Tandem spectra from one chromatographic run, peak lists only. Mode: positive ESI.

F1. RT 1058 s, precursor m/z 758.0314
mass=281.1470;height=1000
mass=503.2536;height=727
mass=741.4814;height=697
mass=184.1136;height=658
mass=429.0658;height=586
mass=299.1127;height=458
mass=740.5660;height=458
mass=719.6151;height=434
mass=698.3970;height=288
mass=633.8589;height=286
mass=264.9711;height=261
mass=686.3731;height=255
mass=525.2462;height=245
mass=634.6986;height=240
mass=673.4636;height=235
mass=559.5243;height=226
mass=617.6960;height=217
mass=451.3754;height=202
mass=732.0154;height=193
mass=531.2228;height=187
mass=642.5960;height=185
mass=695.1246;height=180

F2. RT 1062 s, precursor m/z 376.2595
mass=358.4256;height=1000
mass=359.3235;height=622
mass=293.2022;height=361
mass=334.1936;height=196
mass=149.9938;height=160
mass=361.2355;height=158
mass=316.8502;height=143
mass=123.0135;height=139
mass=302.2482;height=120
mass=291.0927;height=120
mass=173.1395;height=119
mass=360.2345;height=117
mass=178.1663;height=113
mass=263.2232;height=107
mass=312.2646;height=101
mass=246.1027;height=99
mass=217.1075;height=96
mass=192.1116;height=91
mass=280.2065;height=88
mass=199.0960;height=88
mass=259.2095;height=88
mass=264.2723;height=85

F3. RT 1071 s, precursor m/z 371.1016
mass=285.0099;height=1000
mass=355.0708;height=738
mass=266.9995;height=283
mass=268.2637;height=208
mass=189.1277;height=102
mass=129.0545;height=71
mass=195.0374;height=69
mass=315.1365;height=64
mass=299.0633;height=58
mass=281.0518;height=56
mass=128.9538;height=54
mass=138.9918;height=51
mass=268.9736;height=49
mass=149.0459;height=46
mass=104.0673;height=45
mass=149.0605;height=44
mass=184.9604;height=41
mass=285.3336;height=38
mass=262.7483;height=36
mass=269.8357;height=36
mass=308.8827;height=35
mass=269.2254;height=35

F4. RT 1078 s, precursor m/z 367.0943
mass=349.2213;height=1000
mass=309.0637;height=677
mass=340.1979;height=228
mass=339.3111;height=180
mass=307.3273;height=134
mass=311.2101;height=112
mass=149.1302;height=87
mass=331.1611;height=85
mass=237.1812;height=76
mass=306.6791;height=73
mass=293.3553;height=72
mass=245.2230;height=65
mass=323.2941;height=50
mass=350.1931;height=50
mass=165.1546;height=48
mass=241.2406;height=43
mass=257.2320;height=40
mass=211.1893;height=39
mass=279.2561;height=38
mass=335.3914;height=37
mass=205.1615;height=34
mass=225.2361;height=32

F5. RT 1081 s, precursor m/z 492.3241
mass=475.3365;height=1000
mass=484.1305;height=297
mass=474.3434;height=120
mass=447.4243;height=63
mass=384.3061;height=38

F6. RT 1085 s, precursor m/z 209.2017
mass=191.1811;height=1000
mass=167.1229;height=396
mass=149.1303;height=214
mass=109.0997;height=195
mass=135.0426;height=167
mass=191.9710;height=158
mass=151.1123;height=99
mass=137.0015;height=94
mass=181.0865;height=67
mass=182.1803;height=40

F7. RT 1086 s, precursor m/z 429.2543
mass=359.0294;height=1000
mass=341.0172;height=921
mass=373.1565;height=784
mass=98.9840;height=745
mass=208.9531;height=718
mass=371.9574;height=335
mass=370.9614;height=268
mass=149.0450;height=243
mass=361.9682;height=154
mass=371.1711;height=141
mass=309.2774;height=124
mass=156.1174;height=114
mass=161.0396;height=105
mass=170.8622;height=100
mass=173.9138;height=92
mass=127.1493;height=92
mass=116.8564;height=85

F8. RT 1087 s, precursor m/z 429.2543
mass=341.0390;height=1000
mass=373.2005;height=992
mass=318.9224;height=885
mass=411.3682;height=759
mass=371.0491;height=562
mass=412.2601;height=441
mass=359.0450;height=389
mass=309.3197;height=282
mass=342.1545;height=176
mass=303.3169;height=156
mass=344.1316;height=154
mass=271.2024;height=151
mass=369.2141;height=139
mass=402.2567;height=139
mass=383.4206;height=135
mass=310.3370;height=132
mass=285.1147;height=120
mass=393.4513;height=113
mass=397.3340;height=88
mass=366.4448;height=87
mass=279.1853;height=83
mass=348.0349;height=81

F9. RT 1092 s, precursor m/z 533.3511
mass=524.8202;height=1000
mass=473.3899;height=931
mass=515.4598;height=843
mass=475.5378;height=787
mass=516.6607;height=634
mass=488.5275;height=559
mass=491.3433;height=406
mass=489.3664;height=351
mass=419.3154;height=344
mass=487.4343;height=281
mass=311.2659;height=236
mass=123.0970;height=221
mass=395.1460;height=204
mass=490.2621;height=201
mass=323.3329;height=198
mass=246.2248;height=182
mass=339.8877;height=171
mass=455.3790;height=154
mass=237.1925;height=149
mass=399.4018;height=147
mass=509.2326;height=141
mass=413.3122;height=136

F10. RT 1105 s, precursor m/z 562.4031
mass=544.6651;height=1000
mass=545.5026;height=480
mass=504.5354;height=405
mass=554.0374;height=249
mass=393.3518;height=209
mass=530.5228;height=199
mass=550.4454;height=182
mass=527.4669;height=158
mass=460.4283;height=141
mass=459.5193;height=135
mass=543.6037;height=133
mass=415.4349;height=132
mass=551.8386;height=116
mass=278.9517;height=111
mass=271.1857;height=103
mass=400.4932;height=96
mass=436.7030;height=96
mass=421.3598;height=95
mass=408.3609;height=94
mass=365.2625;height=91
mass=399.3729;height=91
mass=526.4375;height=90

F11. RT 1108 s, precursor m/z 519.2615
mass=460.3142;height=1000
mass=459.3483;height=815
mass=501.5264;height=501
mass=502.5242;height=175
mass=406.4605;height=148
mass=461.5631;height=134
mass=508.1243;height=116
mass=445.3783;height=105
mass=475.6599;height=94
mass=281.2055;height=81
mass=474.3916;height=77
mass=363.4232;height=77
mass=455.6735;height=66
mass=403.2914;height=66
mass=292.3463;height=65
mass=432.3795;height=61
mass=496.5561;height=58
mass=484.3841;height=56
mass=503.4540;height=56
mass=473.5064;height=55
mass=477.0539;height=54
mass=379.4636;height=51

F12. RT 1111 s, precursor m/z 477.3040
mass=421.2676;height=1000
mass=420.3059;height=312
mass=365.1708;height=107
mass=364.1982;height=62
mass=419.4106;height=62

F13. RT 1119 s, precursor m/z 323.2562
mass=305.3806;height=1000
mass=268.1936;height=289
mass=287.2902;height=174
mass=265.2899;height=151
mass=245.2073;height=90
mass=151.1154;height=79
mass=179.1803;height=73
mass=191.2211;height=73
mass=163.1173;height=51
mass=249.0382;height=49
mass=149.1828;height=48
mass=111.1347;height=42
mass=235.2995;height=34
mass=141.1876;height=34
mass=253.2997;height=33
mass=279.7426;height=32

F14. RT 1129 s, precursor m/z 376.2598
mass=358.3336;height=1000
mass=359.2635;height=657
mass=360.3404;height=152
mass=320.2819;height=142
mass=314.3132;height=138
mass=290.1873;height=125
mass=250.1613;height=118
mass=149.1231;height=108
mass=271.1572;height=105
mass=141.1662;height=96
mass=218.2358;height=96
mass=282.9654;height=94
mass=155.0121;height=94
mass=286.1936;height=91
mass=263.1560;height=90
mass=254.2653;height=89
mass=130.9909;height=85
mass=292.3068;height=85
mass=246.2050;height=84
mass=109.0903;height=80
mass=123.1113;height=79
mass=297.2948;height=75

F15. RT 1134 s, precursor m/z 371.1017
mass=285.0096;height=1000
mass=355.0700;height=580
mass=266.9993;height=285
mass=268.2648;height=108
mass=282.9928;height=87
mass=281.0497;height=56
mass=107.0521;height=56
mass=339.0368;height=50
mass=149.0453;height=45
mass=149.0607;height=43
mass=128.9542;height=43

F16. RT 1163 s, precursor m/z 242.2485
mass=225.1438;height=1000
mass=224.1533;height=792
mass=184.1985;height=337
mass=223.2753;height=207
mass=200.0808;height=173
mass=226.0061;height=172
mass=197.1366;height=156
mass=97.0754;height=133
mass=168.9865;height=129
mass=199.0820;height=122
mass=128.9553;height=78
mass=206.2331;height=77
mass=171.1802;height=76
mass=198.1085;height=68
mass=81.0394;height=53
mass=160.9737;height=49
mass=143.1188;height=42
mass=125.0098;height=37

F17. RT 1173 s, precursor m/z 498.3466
mass=480.4947;height=1000
mass=437.2900;height=203
mass=481.5451;height=103
mass=184.0743;height=90
mass=185.1422;height=82
mass=186.1091;height=64
mass=438.3959;height=36
mass=478.4788;height=33

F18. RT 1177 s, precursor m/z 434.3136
mass=416.3908;height=1000
mass=417.3341;height=631
mass=378.2746;height=428
mass=426.2305;height=378
mass=322.9691;height=230
mass=348.8601;height=218
mass=347.2483;height=183
mass=320.9607;height=179
mass=407.4235;height=158
mass=398.2370;height=157
mass=406.4715;height=155
mass=362.3870;height=147
mass=322.0044;height=145
mass=399.1919;height=138
mass=291.2105;height=133
mass=324.8779;height=133
mass=371.2279;height=124
mass=327.0894;height=118
mass=375.3092;height=114
mass=271.2948;height=111
mass=210.9504;height=92
mass=262.2963;height=90

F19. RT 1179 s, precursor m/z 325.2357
mass=307.2267;height=1000
mass=298.3581;height=368
mass=289.3345;height=116
mass=253.2356;height=74
mass=265.0718;height=69
mass=268.2315;height=69
mass=282.8050;height=68
mass=123.1438;height=66
mass=267.1446;height=63
mass=109.1427;height=61
mass=114.0472;height=57
mass=203.0376;height=57
mass=191.2260;height=53
mass=171.2195;height=46
mass=238.2635;height=44
mass=270.0302;height=43
mass=149.0902;height=43
mass=165.1042;height=42
mass=223.1906;height=42
mass=183.1382;height=40
mass=113.1208;height=40
mass=269.2274;height=33

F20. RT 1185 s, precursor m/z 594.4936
mass=577.5226;height=1000
mass=183.9872;height=767
mass=289.1770;height=455
mass=576.8430;height=441
mass=145.0771;height=230
mass=534.4152;height=213
mass=361.2904;height=209
mass=535.4213;height=208
mass=433.3672;height=128
mass=505.4237;height=87
mass=217.2663;height=80
mass=536.3720;height=68
mass=538.0156;height=52
mass=533.3575;height=51
mass=360.3564;height=43
mass=550.4207;height=42
mass=391.3659;height=42
mass=467.8564;height=38
mass=509.2014;height=35
mass=548.5076;height=35
mass=371.8693;height=34
mass=585.7847;height=34

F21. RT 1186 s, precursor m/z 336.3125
mass=319.3339;height=1000
mass=301.3617;height=372
mass=318.3529;height=184
mass=195.1701;height=61
mass=252.1386;height=56
mass=240.2363;height=48
mass=196.0883;height=42
mass=197.0744;height=39
mass=221.2650;height=35
mass=151.1632;height=33

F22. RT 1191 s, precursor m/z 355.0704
mass=355.0707;height=1000
mass=285.0100;height=454
mass=233.1541;height=432
mass=135.0807;height=371
mass=266.9995;height=121
mass=149.0599;height=74
mass=215.1433;height=58
mass=299.1650;height=32
mass=151.0758;height=32
mass=268.9788;height=20
mass=177.0920;height=18
mass=103.0757;height=16
mass=163.0762;height=15

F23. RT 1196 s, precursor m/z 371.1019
mass=285.0099;height=1000
mass=355.0705;height=632
mass=266.9991;height=317
mass=268.2640;height=108
mass=299.0617;height=74
mass=281.0512;height=50
mass=195.0366;height=46
mass=149.0450;height=45

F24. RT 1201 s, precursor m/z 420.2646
mass=402.4695;height=1000
mass=403.3033;height=673
mass=364.2432;height=345
mass=309.0181;height=240
mass=362.2351;height=224
mass=404.4492;height=224
mass=360.1021;height=215
mass=343.1544;height=204
mass=288.1718;height=172
mass=357.1710;height=168
mass=126.9921;height=134
mass=412.4153;height=125
mass=276.2029;height=122
mass=317.3437;height=115
mass=376.1839;height=110
mass=151.0845;height=106
mass=246.9641;height=104
mass=291.7303;height=93
mass=384.3604;height=87
mass=248.1063;height=84
mass=238.2386;height=78
mass=244.1400;height=75

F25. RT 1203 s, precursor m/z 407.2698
mass=389.4170;height=1000
mass=239.1974;height=186
mass=349.3835;height=149
mass=305.2795;height=148
mass=371.3899;height=145
mass=133.0870;height=138
mass=388.4245;height=133
mass=347.3829;height=91
mass=291.2688;height=78
mass=257.3167;height=78
mass=285.2179;height=71
mass=177.0384;height=69
mass=335.1601;height=61
mass=390.2626;height=54
mass=363.3161;height=47
mass=89.1025;height=45
mass=263.2001;height=45
mass=351.2996;height=43
mass=135.1263;height=39
mass=384.7338;height=38
mass=205.1856;height=37
mass=235.2992;height=34

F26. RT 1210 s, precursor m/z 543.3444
mass=525.5469;height=1000
mass=526.4664;height=993
mass=485.4067;height=659
mass=508.5130;height=483
mass=483.3217;height=346
mass=496.3183;height=255
mass=534.8634;height=254
mass=458.3387;height=248
mass=459.3460;height=198
mass=497.2807;height=136
mass=484.4189;height=135
mass=375.3659;height=124
mass=507.6685;height=116
mass=426.3512;height=108
mass=455.2844;height=104
mass=411.3691;height=82
mass=500.4918;height=82
mass=283.3556;height=82
mass=335.0918;height=81
mass=498.4354;height=81
mass=442.3832;height=81
mass=180.9248;height=79

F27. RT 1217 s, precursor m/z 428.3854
mass=383.3256;height=1000
mass=341.0283;height=924
mass=410.3742;height=506
mass=411.3879;height=453
mass=319.0731;height=334
mass=270.2411;height=305
mass=359.0724;height=293
mass=269.2636;height=266
mass=309.3359;height=232
mass=311.2816;height=201
mass=316.3076;height=160
mass=351.2535;height=144
mass=287.1769;height=137
mass=347.0231;height=130
mass=128.9915;height=122
mass=196.0852;height=116
mass=254.9870;height=112
mass=384.3165;height=106
mass=111.1240;height=104
mass=422.3576;height=97
mass=322.3021;height=94
mass=186.1020;height=92

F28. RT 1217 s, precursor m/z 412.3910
mass=242.0948;height=1000
mass=301.1091;height=518
mass=301.1377;height=332
mass=128.9539;height=262
mass=328.0817;height=229
mass=352.3105;height=154
mass=267.0146;height=136
mass=358.8704;height=134
mass=129.9541;height=133
mass=91.0535;height=132
mass=132.0124;height=130
mass=130.9848;height=129
mass=385.9031;height=126
mass=379.8628;height=122
mass=329.1598;height=121
mass=192.8230;height=109
mass=122.9158;height=94

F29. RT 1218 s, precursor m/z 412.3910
mass=395.3353;height=1000
mass=394.3946;height=835
mass=352.3625;height=414
mass=404.1872;height=164
mass=305.3521;height=148
mass=255.1848;height=147
mass=351.3543;height=139
mass=376.3334;height=135
mass=377.4666;height=134
mass=296.7220;height=115
mass=301.2039;height=109
mass=353.3434;height=101
mass=365.6699;height=85
mass=370.1637;height=76
mass=366.7270;height=65
mass=290.3463;height=62
mass=235.2125;height=55
mass=189.0950;height=55
mass=253.1264;height=53
mass=343.3167;height=52
mass=216.1629;height=52
mass=209.1464;height=46

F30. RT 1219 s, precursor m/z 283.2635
mass=283.2609;height=1000
mass=95.0854;height=435
mass=109.1013;height=380
mass=123.1171;height=290
mass=97.1010;height=246
mass=121.1013;height=200
mass=265.2554;height=175
mass=135.1171;height=169
mass=149.1324;height=166
mass=227.1217;height=138
mass=247.2416;height=135
mass=107.0858;height=125
mass=111.1166;height=115
mass=99.0802;height=109
mass=253.2719;height=107
mass=163.1488;height=106
mass=137.1317;height=105
mass=133.0860;height=96
mass=265.2178;height=82
mass=157.1225;height=76
mass=93.0696;height=75
mass=129.0916;height=70

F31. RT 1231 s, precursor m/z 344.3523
mass=106.0724;height=1000
mass=326.3277;height=380
mass=283.3038;height=318
mass=327.2780;height=217
mass=88.0583;height=141
mass=152.1804;height=41
mass=334.9337;height=41
mass=128.8848;height=40
mass=240.2861;height=39
mass=186.0004;height=31
mass=286.2426;height=30

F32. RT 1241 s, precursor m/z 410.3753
mass=350.3056;height=1000
mass=148.0971;height=245
mass=130.0862;height=152
mass=392.3190;height=67
mass=307.2631;height=50

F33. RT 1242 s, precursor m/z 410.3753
mass=350.4006;height=1000
mass=392.3185;height=277
mass=352.3650;height=157
mass=393.3322;height=156
mass=369.1417;height=95
mass=365.2448;height=47

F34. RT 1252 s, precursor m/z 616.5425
mass=616.5422;height=1000
mass=140.1436;height=123
mass=503.4153;height=103
mass=504.4171;height=45
mass=141.1471;height=44
mass=476.4037;height=43
mass=502.4147;height=33
mass=461.4153;height=30
mass=477.4064;height=21
mass=475.3968;height=13
mass=462.4187;height=13
mass=460.4141;height=9
mass=600.5167;height=6

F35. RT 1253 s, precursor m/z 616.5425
mass=503.4660;height=1000
mass=504.4688;height=478
mass=502.4884;height=284
mass=476.4507;height=281
mass=477.4374;height=143
mass=475.4562;height=85
mass=461.4591;height=78
mass=140.0743;height=53
mass=462.5677;height=40
mass=460.4869;height=32

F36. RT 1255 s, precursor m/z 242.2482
mass=224.1736;height=1000
mass=225.2751;height=371
mass=200.2272;height=160
mass=206.2481;height=147
mass=140.1866;height=132
mass=183.1287;height=118
mass=144.1448;height=102
mass=101.9618;height=90
mass=201.1711;height=83
mass=169.9155;height=63
mass=196.2290;height=55
mass=184.1996;height=53
mass=153.0721;height=44

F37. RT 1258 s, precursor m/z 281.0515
mass=263.2355;height=1000
mass=264.2466;height=475
mass=245.2522;height=372
mass=246.2004;height=190
mass=165.0847;height=92
mass=149.0820;height=85
mass=239.1313;height=58
mass=109.1117;height=47
mass=151.1497;height=44
mass=207.1887;height=44
mass=223.2270;height=39
mass=123.1446;height=38
mass=175.1588;height=37
mass=135.0696;height=34
mass=111.1225;height=34
mass=98.1302;height=33
mass=177.1826;height=30

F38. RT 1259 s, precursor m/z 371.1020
mass=285.0100;height=1000
mass=355.0705;height=650
mass=266.9992;height=305
mass=268.2629;height=78
mass=281.0532;height=54
mass=299.0605;height=45
mass=339.0383;height=41
mass=149.0594;height=40
mass=195.0350;height=40
mass=268.9792;height=39
mass=282.2797;height=37
mass=149.0445;height=35
mass=325.1793;height=34

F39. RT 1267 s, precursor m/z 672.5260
mass=459.3726;height=1000
mass=655.7169;height=244
mass=654.8212;height=122
mass=613.5663;height=42

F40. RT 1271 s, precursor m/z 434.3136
mass=416.4495;height=1000
mass=417.4188;height=580
mass=398.3380;height=306
mass=375.2824;height=270
mass=322.9935;height=247
mass=374.3065;height=242
mass=320.9670;height=193
mass=320.2538;height=179
mass=349.3142;height=173
mass=425.4588;height=148
mass=290.2776;height=141
mass=423.8923;height=134
mass=126.9836;height=131
mass=296.3122;height=128
mass=331.3673;height=126
mass=376.3643;height=126
mass=322.2080;height=125
mass=393.4130;height=123
mass=306.1157;height=109
mass=328.9754;height=105
mass=325.0303;height=99
mass=251.1369;height=97

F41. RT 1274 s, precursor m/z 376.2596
mass=358.2444;height=1000
mass=293.1388;height=920
mass=359.2875;height=824
mass=207.9576;height=461
mass=302.2686;height=369
mass=341.2136;height=260
mass=191.1351;height=205
mass=340.1558;height=201
mass=333.1643;height=196
mass=322.3887;height=187
mass=360.2907;height=152
mass=318.1445;height=151
mass=153.0794;height=129
mass=224.2260;height=117
mass=225.1837;height=112
mass=109.0963;height=110
mass=291.1176;height=105
mass=325.2539;height=103
mass=318.7701;height=101
mass=334.2911;height=86
mass=320.2169;height=84
mass=145.1237;height=82

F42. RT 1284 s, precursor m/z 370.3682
mass=355.1306;height=1000
mass=248.1854;height=425
mass=352.3755;height=245
mass=247.1621;height=153
mass=353.3548;height=126
mass=311.2980;height=48
mass=362.3249;height=35

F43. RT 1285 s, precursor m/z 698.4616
mass=664.5072;height=1000
mass=649.4943;height=952
mass=666.5887;height=279
mass=648.5255;height=143
mass=621.5107;height=102
mass=681.5806;height=78
mass=369.1489;height=46
mass=613.1939;height=30

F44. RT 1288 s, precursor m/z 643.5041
mass=643.5022;height=1000
mass=531.3765;height=398
mass=445.3162;height=190
mass=557.4410;height=119
mass=489.3787;height=91
mass=377.2539;height=31
mass=475.3135;height=29
mass=501.3796;height=19

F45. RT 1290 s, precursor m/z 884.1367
mass=510.1312;height=1000
mass=528.1559;height=509
mass=339.9448;height=164
mass=797.5857;height=123
mass=867.1180;height=95
mass=799.3912;height=62
mass=823.6288;height=53
mass=540.0779;height=39
mass=848.8619;height=38
mass=530.0922;height=36
mass=798.5616;height=36
mass=825.6873;height=35
mass=398.4233;height=30

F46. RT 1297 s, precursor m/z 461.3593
mass=418.2412;height=1000
mass=417.2367;height=170
mass=176.9925;height=138
mass=128.9518;height=80
mass=443.3556;height=69
mass=296.7621;height=62
mass=160.9561;height=58
mass=361.2064;height=54
mass=380.0232;height=53
mass=155.9815;height=53
mass=399.0095;height=52
mass=314.3005;height=49
mass=106.9069;height=48
mass=150.9989;height=47
mass=213.8624;height=46
mass=249.9319;height=45

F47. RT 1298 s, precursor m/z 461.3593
mass=418.3408;height=1000
mass=443.4606;height=898
mass=405.3972;height=230
mass=403.4555;height=216
mass=415.4806;height=211
mass=417.3828;height=206
mass=426.4821;height=179
mass=400.3991;height=173
mass=374.3583;height=172
mass=444.3994;height=170
mass=416.3943;height=144
mass=376.2094;height=127
mass=445.2994;height=117
mass=155.1078;height=107
mass=303.2325;height=80
mass=321.2363;height=78
mass=350.3164;height=76
mass=401.3707;height=74
mass=419.2706;height=73
mass=349.4081;height=68
mass=249.2402;height=66
mass=307.2602;height=64

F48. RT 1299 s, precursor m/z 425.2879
mass=408.3709;height=1000
mass=407.4449;height=903
mass=351.2947;height=371
mass=293.3082;height=212
mass=380.4647;height=150
mass=303.1876;height=142
mass=295.3626;height=131
mass=397.3684;height=117
mass=364.8361;height=105
mass=379.2927;height=102
mass=369.2668;height=99
mass=367.3759;height=88
mass=313.3829;height=87
mass=285.1313;height=77
mass=347.1246;height=71
mass=366.3166;height=59
mass=243.2986;height=56
mass=383.4581;height=53
mass=341.3621;height=53
mass=237.1598;height=49
mass=304.1216;height=47
mass=359.1625;height=45

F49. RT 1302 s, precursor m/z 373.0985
mass=357.0677;height=1000
mass=287.0067;height=458
mass=268.9970;height=124
mass=285.0092;height=106
mass=286.0109;height=63
mass=149.0590;height=55
mass=283.2649;height=46
mass=128.9539;height=40
mass=355.2609;height=38
mass=270.9759;height=31

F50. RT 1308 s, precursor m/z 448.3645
mass=171.0212;height=1000
mass=403.2581;height=523
mass=430.4234;height=234
mass=371.1490;height=225
mass=431.4210;height=125
mass=432.2020;height=112
mass=388.3698;height=59
mass=402.0318;height=31

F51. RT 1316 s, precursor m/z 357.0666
mass=357.0680;height=1000
mass=287.0070;height=659
mass=286.0102;height=232
mass=285.0097;height=192
mass=268.9957;height=167
mass=296.2950;height=162
mass=129.0695;height=93
mass=266.9985;height=76
mass=268.0002;height=52
mass=207.1165;height=48
mass=338.3415;height=45
mass=339.3450;height=39
mass=310.3069;height=37
mass=193.1015;height=36
mass=91.0581;height=34
mass=341.0360;height=33
mass=138.1269;height=28
mass=255.2936;height=25
mass=345.7048;height=25
mass=233.1378;height=24
mass=206.1147;height=22
mass=191.1847;height=21

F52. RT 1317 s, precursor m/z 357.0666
mass=339.3698;height=1000
mass=269.2420;height=511
mass=287.2489;height=400
mass=301.2072;height=189
mass=267.0603;height=165
mass=271.2086;height=143
mass=297.2452;height=137
mass=201.2502;height=134
mass=231.2745;height=130
mass=138.1266;height=119
mass=286.1727;height=113
mass=311.3763;height=109
mass=268.0898;height=91
mass=111.0520;height=89
mass=247.1913;height=87
mass=244.8754;height=86
mass=185.1293;height=80
mass=340.3235;height=80
mass=327.2546;height=77
mass=321.3463;height=71
mass=273.1923;height=70
mass=325.3847;height=68

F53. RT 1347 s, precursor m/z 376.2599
mass=358.3998;height=1000
mass=341.3158;height=660
mass=359.2487;height=440
mass=191.1737;height=239
mass=331.2111;height=212
mass=221.2251;height=200
mass=123.0433;height=188
mass=319.1925;height=176
mass=302.2358;height=175
mass=109.1260;height=161
mass=249.2692;height=156
mass=179.0290;height=152
mass=347.3629;height=147
mass=360.1277;height=146
mass=151.0962;height=144
mass=189.1941;height=141
mass=217.2536;height=140
mass=281.1491;height=134
mass=295.1447;height=131
mass=243.2817;height=116
mass=318.2454;height=113
mass=259.3188;height=109

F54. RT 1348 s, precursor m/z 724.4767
mass=675.5303;height=1000
mass=690.5826;height=948
mass=692.5824;height=399
mass=674.5883;height=269
mass=647.6203;height=177
mass=184.0491;height=66
mass=706.7217;height=51
mass=707.5403;height=51
mass=637.4999;height=49
mass=647.0025;height=36
mass=548.5427;height=34

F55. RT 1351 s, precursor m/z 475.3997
mass=363.3210;height=1000
mass=321.2956;height=216
mass=460.4322;height=160
mass=364.2862;height=59
mass=403.4241;height=58
mass=209.1125;height=40
mass=461.4382;height=38

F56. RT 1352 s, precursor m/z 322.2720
mass=304.3263;height=1000
mass=290.2299;height=256
mass=293.8493;height=234
mass=281.2825;height=229
mass=269.7192;height=209
mass=277.1339;height=192
mass=238.2431;height=189
mass=305.2910;height=184
mass=178.0854;height=139
mass=209.2347;height=124
mass=196.2008;height=123
mass=276.2952;height=110
mass=143.1300;height=106
mass=250.2071;height=102
mass=262.1683;height=94
mass=195.1875;height=90
mass=208.1906;height=81
mass=210.1081;height=76
mass=133.0873;height=73
mass=80.9491;height=73
mass=93.9636;height=66
mass=142.1437;height=65

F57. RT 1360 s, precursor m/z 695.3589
mass=678.6498;height=1000
mass=677.7263;height=948
mass=635.5139;height=615
mass=591.3020;height=453
mass=663.6659;height=453
mass=637.7457;height=448
mass=184.1034;height=377
mass=621.5624;height=329
mass=356.3665;height=255
mass=673.6796;height=238
mass=510.5892;height=232
mass=662.5335;height=230
mass=618.5220;height=219
mass=425.7871;height=216
mass=534.9444;height=211
mass=570.6875;height=200
mass=493.4694;height=188
mass=659.7751;height=181
mass=350.3473;height=179
mass=605.5206;height=169
mass=567.5099;height=168
mass=571.6360;height=168

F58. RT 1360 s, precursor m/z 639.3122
mass=583.2493;height=1000
mass=527.1868;height=305
mass=582.2466;height=224
mass=639.3123;height=157
mass=526.1846;height=150
mass=394.0901;height=89
mass=395.0924;height=70
mass=393.0868;height=49
mass=337.0240;height=33
mass=338.0275;height=32

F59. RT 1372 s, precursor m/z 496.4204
mass=133.0859;height=1000
mass=184.0734;height=488
mass=177.1122;height=256
mass=283.1750;height=208
mass=104.1068;height=193
mass=239.1484;height=59
mass=195.1226;height=59
mass=117.0910;height=51
mass=478.3250;height=46
mass=479.3930;height=45
mass=285.2795;height=37
mass=111.1165;height=32

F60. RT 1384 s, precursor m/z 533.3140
mass=515.5806;height=1000
mass=392.4123;height=359
mass=378.9335;height=296
mass=516.4942;height=265
mass=419.6779;height=190
mass=475.5240;height=187
mass=497.4487;height=169
mass=319.1355;height=164
mass=524.9345;height=155
mass=453.3888;height=154
mass=413.1985;height=147
mass=489.4170;height=133
mass=481.4550;height=132
mass=445.2773;height=127
mass=448.2098;height=114
mass=449.3991;height=104
mass=420.4427;height=98
mass=518.5770;height=94
mass=311.3180;height=90
mass=505.4995;height=89
mass=452.7418;height=87
mass=367.3297;height=87

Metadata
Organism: Homo sapiens
Mass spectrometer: LTQ Orbitrap Velos
Time: 0 h
Material: primary lung fibroblasts
Treatment: mock infection (no virus)
Method: lipidomics LC-MS/MS, positive mode, HSS T3, LTQ Orbitrap Velos
Dataset: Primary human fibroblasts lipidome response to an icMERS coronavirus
